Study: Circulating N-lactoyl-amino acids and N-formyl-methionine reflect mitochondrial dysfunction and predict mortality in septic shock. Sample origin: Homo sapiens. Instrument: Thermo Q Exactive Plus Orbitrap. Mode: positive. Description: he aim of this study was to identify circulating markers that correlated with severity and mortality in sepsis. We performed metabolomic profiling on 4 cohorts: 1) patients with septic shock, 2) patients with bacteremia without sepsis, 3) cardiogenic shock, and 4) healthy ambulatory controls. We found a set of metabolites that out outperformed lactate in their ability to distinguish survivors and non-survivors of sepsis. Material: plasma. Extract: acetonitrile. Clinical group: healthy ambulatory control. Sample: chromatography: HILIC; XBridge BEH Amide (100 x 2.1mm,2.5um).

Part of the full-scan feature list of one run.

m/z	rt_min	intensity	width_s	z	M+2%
512.189	2.96	6.5e4	19	1	-
433.314	2.96	6.4e4	42	-	-
188.054	2.96	2.8e4	12	-	-
166.072	2.98	7.1e4	12	-	-
467.348	2.98	3.1e4	40	-	-
154.123	2.98	3.0e4	22	-	-
305.085	3.00	3.5e5	10	1	-
308.085	3.00	2.8e5	12	1	-
86.060	3.00	2.4e5	14	-	-
151.061	3.00	2.2e5	12	-	-
154.061	3.00	1.8e5	12	-	-
324.059	3.00	1.7e5	9	1	-
136.062	3.00	1.6e5	13	-	-
107.967	3.00	1.5e5	32	-	-
321.059	3.00	1.5e5	10	1	7
479.229	3.00	1.0e5	35	1	-
341.156	3.00	9.5e4	9	1	-
359.124	3.00	8.6e4	37	-	-
494.285	3.00	4.6e4	27	1	-
386.124	3.00	4.0e4	36	-	-
288.087	3.00	3.4e4	35	-	-
185.092	3.00	3.1e4	12	-	-
215.070	3.00	2.9e4	8	-	-
188.176	3.02	1.4e5	60	-	-
286.103	3.02	1.3e5	12	1	-
199.001	3.02	3.7e4	22	-	-
605.237	3.02	3.4e4	22	-	-
218.048	3.02	3.2e4	13	-	-
97.076	3.02	3.0e4	51	-	-
177.999	3.02	2.8e4	19	-	-
269.126	3.06	6.0e5	8	1	-
285.100	3.06	2.6e5	6	-	-
128.953	3.06	2.2e5	28	-	-
80.948	3.06	1.4e5	21	-	-
174.998	3.06	1.2e5	15	-	-
146.060	3.06	1.1e5	6	-	-
160.133	3.06	9.1e4	6	-	-
144.927	3.06	7.2e4	32	-	-
145.076	3.06	6.8e4	14	-	-
305.197	3.09	7.6e5	10	1	-
175.002	3.09	4.8e5	6	-	-
104.992	3.09	1.6e5	19	-	-
311.130	3.09	6.5e4	10	-	-
200.054	3.09	5.9e4	5	-	-
308.183	3.09	3.2e4	10	-	-
218.081	3.09	2.9e4	6	-	-
174.102	3.11	2.0e5	9	1	-
96.922	3.11	1.1e5	6	-	-
181.010	3.11	8.6e4	5	-	-
177.000	3.11	3.4e4	5	-	-
235.108	3.13	1.3e5	8	-	-
186.112	3.15	2.0e5	6	-	-
267.058	3.15	1.9e5	6	-	-
125.071	3.15	1.6e5	34	-	-
325.017	3.15	1.6e5	5	-	-
491.209	3.15	1.4e5	15	-	-
100.112	3.15	1.3e5	103	-	-
190.050	3.15	1.3e5	10	-	-
257.149	3.15	1.2e5	11	-	-
180.065	3.15	1.1e5	27	-	-
105.034	3.15	1.1e5	24	-	-
130.065	3.15	9.7e4	7	-	-
195.099	3.15	8.1e4	5	-	-
404.957	3.15	7.1e4	5	-	-
181.086	3.15	6.8e4	5	-	-
170.060	3.15	5.7e4	6	-	-
110.071	3.15	5.4e4	34	-	-
289.040	3.15	5.1e4	6	-	-
156.077	3.15	4.4e4	4	-	-
267.008	3.15	4.0e4	8	-	-
126.066	3.15	3.8e4	84	-	-
481.067	3.15	3.4e4	5	-	-
245.077	3.17	6.5e5	7	-	-
80.948	3.17	6.4e5	13	-	-
80.049	3.17	4.9e5	15	-	-
257.113	3.17	3.5e5	7	-	-
146.060	3.17	2.5e5	8	-	-
114.104	3.17	2.3e5	13	-	-
82.945	3.17	2.3e5	12	-	-
118.065	3.17	2.3e5	10	-	-
96.922	3.17	2.3e5	7	-	-
248.141	3.17	2.0e5	10	-	-
548.260	3.17	1.2e5	8	-	-
144.081	3.17	1.1e5	9	-	-
202.086	3.17	1.0e5	25	-	-
337.142	3.17	9.2e4	6	-	-
196.865	3.17	8.2e4	8	-	-
184.064	3.17	8.1e4	5	-	-
256.820	3.17	8.0e4	15	-	-
530.103	3.17	7.8e4	6	-	-
220.108	3.17	7.6e4	15	-	-
478.196	3.17	6.8e4	7	-	-
343.005	3.17	6.5e4	5	-	-
82.053	3.17	6.5e4	49	-	-
101.071	3.17	6.4e4	52	-	-
186.076	3.17	6.3e4	6	-	-
98.919	3.17	6.1e4	5	-	-
254.823	3.17	5.5e4	5	-	-
221.092	3.17	4.3e4	6	-	-
360.202	3.19	3.9e5	7	1	-
274.201	3.19	2.4e5	10	-	-
86.071	3.19	1.6e5	5	-	-
158.117	3.19	1.4e5	6	-	-
370.171	3.21	3.3e5	9	-	-
193.162	3.21	2.5e5	6	-	-
279.159	3.21	5.3e4	6	-	-
603.265	3.23	5.7e5	9	1	-
152.022	3.23	2.5e5	11	-	-
226.082	3.23	1.6e5	12	-	-
172.119	3.25	8.0e5	11	-	-
332.243	3.25	7.5e5	12	1	-
249.107	3.25	7.4e5	7	-	-
86.071	3.25	2.9e5	5	-	-
208.133	3.25	2.1e5	11	-	-
155.092	3.25	1.5e5	12	-	-
302.195	3.25	1.3e5	8	-	-
92.037	3.25	1.0e5	22	-	-
113.058	3.25	9.4e4	9	-	-
635.237	3.25	6.8e4	8	-	-
93.021	3.25	5.7e4	97	-	-
112.050	3.27	2.9e5	12	-	-
371.166	3.27	2.5e5	9	-	-
104.107	3.27	1.8e5	14	-	-
111.055	3.27	1.6e5	75	-	-
87.055	3.27	7.4e4	15	-	-
490.206	3.28	5.6e5	14	-	-
339.140	3.28	2.8e5	9	-	-
258.108	3.28	1.8e5	11	-	-
330.227	3.28	1.7e5	12	-	-
213.134	3.28	1.2e5	6	-	-
72.044	3.28	8.3e4	17	-	-
201.054	3.28	7.3e4	11	-	-
86.071	3.30	4.1e5	5	-	-
88.076	3.30	3.7e5	76	-	-
99.043	3.30	2.7e5	9	-	-
279.131	3.30	1.5e5	9	-	-
71.048	3.30	8.6e4	8	-	-
188.128	3.34	8.1e4	19	-	-
115.050	3.36	6.2e5	5	-	-
272.185	3.36	1.3e5	12	-	-
96.044	3.36	1.1e5	14	-	-
284.185	3.36	9.9e4	13	-	-
248.058	3.36	9.6e4	13	-	-
102.066	3.36	5.5e4	26	-	-
223.096	3.38	2.4e5	11	-	-
137.071	3.38	1.5e5	32	-	-
79.228	3.38	7.6e4	9	-	-
782.568	3.38	6.5e4	15	-	-
82.053	3.38	6.4e4	61	-	-
79.449	3.38	6.2e4	5	-	-
174.112	3.38	3.9e4	14	-	-
240.071	3.38	2.7e4	15	-	-
124.087	3.41	5.2e5	19	-	-
312.130	3.41	1.9e5	9	-	-
122.096	3.41	7.8e4	16	-	-
243.127	3.41	5.3e4	6	-	-
167.045	3.41	3.1e4	5	-	-
115.050	3.43	8.4e5	6	1	-
114.128	3.43	1.7e5	10	-	-
181.086	3.43	1.6e5	9	-	-
229.082	3.43	1.1e5	9	-	-
142.086	3.43	1.1e5	11	-	-
585.270	3.43	9.5e4	8	-	-
133.049	3.43	8.6e4	8	-	-
152.057	3.43	5.5e4	6	-	-
97.028	3.43	5.1e4	10	-	-
157.061	3.43	5.1e4	10	-	-
143.064	3.43	2.9e4	19	-	-
275.142	3.43	2.8e4	9	-	-
100.112	3.45	5.7e5	4	-	-
160.133	3.45	3.3e5	18	1	-
257.149	3.45	1.8e5	9	1	-
181.061	3.45	1.3e5	10	-	-
159.051	3.45	1.2e5	8	-	-
254.117	3.45	8.8e4	10	-	-
156.077	3.45	7.2e4	13	-	-
211.071	3.45	5.6e4	8	-	-
155.081	3.45	4.9e4	11	-	-
121.040	3.45	2.9e4	8	-	-
271.092	3.47	6.0e5	9	1	-
125.163	3.47	3.4e5	6	-	-
179.147	3.47	8.9e4	5	-	-
318.227	3.47	4.5e4	9	-	-
87.092	3.47	4.2e4	10	-	-
156.138	3.47	2.7e4	5	-	-
113.107	3.47	2.7e4	9	-	-
139.050	3.49	9.7e4	11	-	-
259.092	3.49	8.3e4	10	-	-
665.245	3.49	5.7e4	6	-	-
88.076	3.51	3.8e5	37	1	-
603.292	3.53	1.8e5	5	1	-
522.179	3.53	1.7e5	8	1	-
102.128	3.53	1.1e5	6	-	-
621.303	3.53	1.0e5	5	-	-
120.011	3.53	7.3e4	28	-	-
720.054	3.53	4.0e4	19	-	-
171.088	3.53	3.6e4	9	-	-
206.102	3.53	2.9e4	8	-	-
303.086	3.53	2.7e4	9	-	-
163.042	3.55	3.4e5	9	1	-
126.066	3.55	2.9e5	8	-	-
554.056	3.55	1.8e5	32	-	-
154.072	3.55	1.8e5	9	-	-
258.170	3.55	1.2e5	15	-	-
550.062	3.55	9.8e4	21	-	-
133.032	3.55	9.0e4	9	-	-
110.071	3.55	7.8e4	15	-	-
581.308	3.55	5.4e4	8	-	-
581.238	3.55	3.0e4	6	-	-
417.554	3.55	2.9e4	19	-	-
599.318	3.55	2.6e4	10	-	-
112.112	3.58	3.8e5	9	1	-
552.059	3.58	2.2e5	29	-	-
298.114	3.58	1.5e5	9	-	-
579.292	3.58	6.0e4	6	-	-
416.316	3.58	5.6e4	10	-	-
192.069	3.58	4.5e4	13	-	-
876.070	3.58	3.8e4	26	-	-
285.027	3.58	3.8e4	9	-	-
597.303	3.58	3.7e4	8	-	-
420.550	3.58	3.5e4	16	-	-
327.126	3.58	3.3e4	9	-	-
207.049	3.58	3.3e4	9	-	-
819.072	3.58	3.0e4	18	-	-
346.038	3.58	2.9e4	19	-	-
394.047	3.58	2.9e4	20	-	-
374.253	3.58	2.7e4	6	-	-
112.051	3.60	5.7e5	15	1	-
553.058	3.60	1.7e5	21	-	-
658.066	3.60	1.2e5	24	-	-
79.450	3.60	1.1e5	19	-	-
167.091	3.60	7.2e4	9	-	-
78.784	3.60	5.6e4	19	-	-
182.067	3.60	4.8e4	8	-	-
83.049	3.60	3.4e4	19	-	-
253.216	3.60	2.8e4	19	-	-
870.077	3.60	2.7e4	18	-	-
269.211	3.60	2.6e4	23	-	-
285.047	3.62	5.9e5	21	-	-
283.050	3.62	3.5e5	21	-	-
245.149	3.62	2.3e5	6	-	-
509.335	3.62	1.5e5	6	1	-
79.006	3.62	1.2e5	21	-	-
551.061	3.62	1.1e5	20	-	-
259.104	3.62	7.6e4	9	-	-
873.074	3.62	7.5e4	26	-	-
466.208	3.62	6.9e4	5	-	-
874.074	3.62	6.8e4	20	-	-
872.076	3.62	6.6e4	16	-	-
79.672	3.62	5.8e4	18	-	-
337.050	3.62	5.3e4	21	-	-
227.175	3.62	4.1e4	6	-	-
190.144	3.62	4.1e4	19	-	-
419.552	3.62	4.1e4	18	-	-
194.070	3.62	3.7e4	21	-	-
311.548	3.62	2.9e4	19	-	-
448.050	3.64	8.0e5	19	-	-
177.043	3.64	7.3e5	20	-	-
393.050	3.64	7.2e5	20	-	-
499.056	3.64	5.7e5	27	-	-
442.059	3.64	4.2e5	23	-	-
707.075	3.64	3.2e5	25	1	-
160.076	3.64	2.7e5	5	-	-
219.076	3.64	2.2e5	16	1	-
181.037	3.64	2.2e5	20	-	-
344.041	3.64	2.2e5	20	-	-
495.062	3.64	1.6e5	30	-	-
79.228	3.64	1.5e5	18	-	-
478.197	3.64	1.4e5	9	1	-
339.047	3.64	1.2e5	19	-	-
555.055	3.64	9.5e4	19	-	-
128.045	3.64	9.3e4	19	-	-
158.081	3.64	9.0e4	20	-	-
447.050	3.64	7.3e4	21	-	-
609.055	3.64	6.3e4	25	-	-
197.128	3.64	5.5e4	10	-	-
418.553	3.64	5.2e4	15	-	-
142.061	3.64	5.1e4	36	-	-
723.052	3.64	4.9e4	23	-	-
105.090	3.64	4.5e4	21	-	-
267.979	3.64	4.4e4	5	-	-
468.223	3.64	4.4e4	5	-	-
180.065	3.64	4.4e4	14	-	-
112.087	3.64	4.3e4	13	-	-
111.044	3.64	4.1e4	20	-	-
414.300	3.64	4.0e4	6	-	-
129.055	3.64	3.7e4	15	-	-
443.056	3.64	3.6e4	11	-	-
449.047	3.64	3.4e4	13	-	-
265.981	3.64	3.4e4	6	-	-
313.545	3.64	3.2e4	11	-	-
365.550	3.64	3.0e4	5	-	-
821.069	3.64	2.8e4	18	-	-
243.134	3.66	5.2e5	9	1	-
501.053	3.66	4.4e5	24	-	-
497.059	3.66	4.3e5	24	-	-
503.050	3.66	2.0e5	23	-	-
283.007	3.66	1.5e5	9	1	84
124.039	3.66	1.4e5	25	-	-
148.043	3.66	1.4e5	7	-	-
605.061	3.66	1.1e5	25	1	100
505.047	3.66	6.4e4	24	-	-
526.264	3.66	3.9e4	7	-	-
392.050	3.66	3.8e4	21	-	-
292.158	3.66	3.6e4	10	-	-
301.139	3.66	3.4e4	10	-	-
141.999	3.66	3.3e4	6	-	-
877.069	3.66	3.3e4	15	-	-
391.053	3.68	7.2e5	20	-	-
280.154	3.68	7.1e5	9	1	-
179.040	3.68	6.9e5	20	-	-
100.051	3.68	5.3e5	11	1	20
84.044	3.68	5.3e5	9	-	-
91.054	3.68	5.1e5	5	-	-
248.091	3.68	4.0e5	5	1	-
395.047	3.68	3.7e5	19	-	-
287.044	3.68	3.7e5	20	-	-
389.056	3.68	3.2e5	21	-	-
450.047	3.68	3.1e5	21	-	-
114.055	3.68	2.9e5	18	-	-
129.066	3.68	2.8e5	7	-	-
147.076	3.68	2.6e5	5	-	-
247.108	3.68	2.6e5	5	-	-
716.061	3.68	1.9e5	23	-	-
721.054	3.68	1.8e5	24	-	-
136.076	3.68	1.7e5	6	-	-
190.097	3.68	1.5e5	6	-	-
319.165	3.68	1.4e5	9	-	-
232.043	3.68	1.3e5	24	-	-
710.070	3.68	1.2e5	23	-	-
98.060	3.68	1.2e5	25	-	-
289.041	3.68	1.2e5	20	-	-
207.113	3.68	1.1e5	10	-	-
660.063	3.68	1.1e5	26	-	-
397.044	3.68	1.1e5	20	-	-
230.046	3.68	1.0e5	23	-	-
266.115	3.68	9.1e4	6	-	-
341.044	3.68	8.5e4	15	-	-
254.139	3.68	8.3e4	11	-	-
171.076	3.68	7.9e4	7	-	-
556.053	3.68	7.8e4	25	-	-
452.044	3.68	7.8e4	19	-	-
662.060	3.68	6.9e4	25	-	-
445.053	3.68	6.9e4	19	-	-
147.065	3.68	6.4e4	13	-	-
875.071	3.68	6.2e4	18	-	-
234.040	3.68	5.9e4	24	-	-
160.043	3.68	5.4e4	20	-	-
271.227	3.68	5.2e4	21	-	-
656.069	3.68	5.0e4	23	-	-
155.070	3.68	4.9e4	35	-	-
105.034	3.68	4.4e4	15	-	-
664.057	3.68	3.8e4	20	-	-
154.050	3.68	3.1e4	16	-	-
297.242	3.68	2.8e4	20	-	-
168.032	3.68	2.8e4	6	-	-
74.096	3.70	4.7e5	10	-	-
144.066	3.70	4.3e5	15	1	-
199.082	3.70	2.6e5	14	1	-
181.072	3.70	2.6e5	11	1	-
127.050	3.70	2.1e5	14	-	-
76.039	3.70	2.1e5	14	-	-
454.207	3.70	1.9e5	6	1	-
496.163	3.70	1.8e5	5	-	-
205.064	3.70	1.2e5	6	-	-
141.066	3.70	1.1e5	25	-	-
272.185	3.70	1.1e5	9	-	-
159.076	3.70	9.7e4	16	-	-
202.053	3.70	9.5e4	9	-	-
157.072	3.70	9.5e4	11	-	-
377.159	3.70	8.0e4	6	-	-
395.170	3.70	6.4e4	7	-	-
88.063	3.70	6.2e4	23	-	-
160.097	3.70	5.9e4	7	-	-
126.022	3.70	5.7e4	7	-	-
139.063	3.70	5.6e4	9	-	-
108.081	3.70	5.4e4	7	-	-
224.091	3.70	4.9e4	6	-	-
127.075	3.70	4.3e4	14	-	-
221.190	3.70	3.8e4	5	-	-
71.037	3.70	3.8e4	21	-	-
196.067	3.70	3.7e4	16	-	-
93.065	3.70	3.7e4	25	-	-
302.122	3.70	3.7e4	10	-	-
118.050	3.70	3.6e4	18	-	-
95.024	3.70	3.6e4	49	-	-
173.081	3.70	3.0e4	21	-	-
169.086	3.70	2.7e4	23	-	-
170.117	3.72	7.1e5	6	-	-
203.048	3.72	4.9e5	5	-	-
188.128	3.72	2.1e5	6	-	-
142.123	3.72	1.6e5	6	-	-
204.087	3.72	1.1e5	6	-	-
138.055	3.72	8.7e4	16	-	-
124.112	3.72	8.5e4	5	-	-
239.091	3.72	8.2e4	6	-	-
146.081	3.72	7.0e4	11	-	-
190.107	3.72	6.0e4	16	-	-
125.096	3.72	5.0e4	6	-	-
166.086	3.72	4.6e4	15	-	-
